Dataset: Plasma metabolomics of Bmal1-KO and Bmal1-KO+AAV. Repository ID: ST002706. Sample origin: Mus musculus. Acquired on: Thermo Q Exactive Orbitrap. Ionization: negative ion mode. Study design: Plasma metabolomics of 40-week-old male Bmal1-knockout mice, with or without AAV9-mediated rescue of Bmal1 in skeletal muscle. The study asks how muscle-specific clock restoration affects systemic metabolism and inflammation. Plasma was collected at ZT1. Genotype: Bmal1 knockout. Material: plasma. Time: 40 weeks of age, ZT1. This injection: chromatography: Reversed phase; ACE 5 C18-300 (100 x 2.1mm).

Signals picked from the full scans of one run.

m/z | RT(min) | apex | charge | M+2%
425.043 | 1.08 | 1.0e5 | - | -
115.015 | 1.09 | 1.4e5 | - | -
256.991 | 1.09 | 2.8e5 | - | -
185.093 | 1.09 | 2.7e5 | - | -
371.022 | 1.09 | 2.5e5 | - | -
182.997 | 1.09 | 2.2e5 | - | -
645.110 | 1.09 | 9.4e4 | - | -
173.057 | 1.09 | 7.5e5 | 1 | -
687.074 | 1.09 | 2.0e5 | - | -
386.998 | 1.09 | 2.0e5 | - | -
162.839 | 1.09 | 1.4e5 | - | -
194.997 | 1.09 | 1.3e5 | - | -
89.991 | 1.09 | 1.1e5 | - | -
681.064 | 1.09 | 1.1e5 | - | -
114.019 | 1.10 | 5.0e5 | - | -
393.005 | 1.10 | 3.6e5 | - | -
671.100 | 1.10 | 1.8e5 | - | -
94.925 | 1.10 | 4.5e5 | - | -
357.029 | 1.10 | 3.9e5 | 1 | -
408.979 | 1.10 | 2.4e5 | - | -
146.082 | 1.10 | 1.3e5 | - | -
243.028 | 1.10 | 9.3e4 | - | -
92.927 | 1.10 | 6.9e5 | - | -
180.059 | 1.10 | 2.2e5 | - | -
395.004 | 1.10 | 1.3e5 | - | -
261.041 | 1.11 | 1.0e5 | - | -
199.010 | 1.11 | 9.8e4 | - | -
321.063 | 1.11 | 3.7e5 | - | -
72.992 | 1.11 | 1.7e5 | - | -
160.842 | 1.11 | 1.6e5 | - | -
150.023 | 1.11 | 1.1e5 | - | -
320.066 | 1.11 | 9.7e4 | - | -
126.020 | 1.11 | 4.0e5 | 1 | -
173.093 | 1.11 | 2.8e5 | - | -
337.024 | 1.12 | 2.1e5 | - | -
275.021 | 1.12 | 2.5e5 | - | -
199.805 | 1.12 | 1.0e5 | - | -
71.013 | 1.12 | 5.4e5 | - | -
469.069 | 1.12 | 3.5e5 | 1 | -
289.018 | 1.12 | 1.9e5 | - | -
214.952 | 1.12 | 1.0e5 | - | -
92.927 | 1.13 | 7.8e5 | - | -
491.051 | 1.13 | 1.5e5 | - | -
463.061 | 1.13 | 1.0e5 | - | -
187.109 | 1.13 | 9.7e4 | - | -
190.973 | 1.13 | 8.2e5 | 1 | 33
386.033 | 1.13 | 6.6e5 | - | -
447.086 | 1.13 | 5.4e5 | 1 | -
212.954 | 1.13 | 3.1e5 | - | -
373.002 | 1.13 | 2.0e5 | - | -
247.130 | 1.13 | 1.7e5 | - | -
308.991 | 1.13 | 1.6e5 | - | -
485.043 | 1.13 | 1.6e5 | - | -
356.006 | 1.13 | 9.3e4 | - | -
197.807 | 1.13 | 2.1e5 | - | -
222.984 | 1.13 | 1.7e5 | - | -
201.001 | 1.14 | 2.4e5 | - | -
195.811 | 1.14 | 1.6e5 | - | -
152.996 | 1.14 | 4.9e5 | 1 | 27
230.086 | 1.14 | 1.4e5 | - | -
251.064 | 1.15 | 2.1e5 | - | -
207.051 | 1.15 | 5.9e5 | 1 | -
163.025 | 1.15 | 4.7e5 | - | -
118.931 | 1.15 | 1.5e5 | - | -
162.048 | 1.15 | 1.0e5 | - | -
105.019 | 1.15 | 9.5e4 | - | -
104.954 | 1.15 | 4.2e5 | - | -
204.004 | 1.15 | 1.9e5 | - | -
214.033 | 1.15 | 1.2e5 | - | -
152.884 | 1.15 | 1.1e5 | - | -
108.902 | 1.16 | 2.1e5 | - | -
94.925 | 1.16 | 6.0e5 | - | -
240.001 | 1.16 | 1.4e5 | - | -
150.886 | 1.16 | 1.1e5 | - | -
100.004 | 1.16 | 9.7e4 | - | -
172.073 | 1.16 | 5.4e5 | - | -
124.991 | 1.17 | 7.8e5 | - | -
167.979 | 1.17 | 1.3e5 | - | -
149.045 | 1.17 | 8.8e5 | - | -
175.025 | 1.17 | 8.2e5 | - | -
452.119 | 1.17 | 3.1e5 | - | -
110.899 | 1.17 | 1.7e5 | - | -
416.142 | 1.17 | 1.5e5 | - | -
96.922 | 1.17 | 1.2e5 | - | -
332.147 | 1.17 | 1.1e5 | - | -
226.996 | 1.17 | 5.4e5 | 1 | 31
259.093 | 1.17 | 3.3e5 | 1 | -
200.965 | 1.17 | 3.3e5 | - | -
126.905 | 1.17 | 1.2e5 | - | -
454.117 | 1.17 | 1.1e5 | - | -
157.025 | 1.18 | 2.7e5 | - | -
252.047 | 1.18 | 1.6e5 | - | -
145.061 | 1.18 | 1.3e5 | - | -
520.171 | 1.18 | 3.2e5 | 1 | 7
174.030 | 1.18 | 2.6e5 | - | -
218.033 | 1.18 | 1.9e5 | 1 | -
200.032 | 1.18 | 1.3e5 | - | -
209.000 | 1.18 | 1.2e5 | - | -
296.134 | 1.18 | 1.2e5 | - | -
246.030 | 1.18 | 1.1e5 | - | -
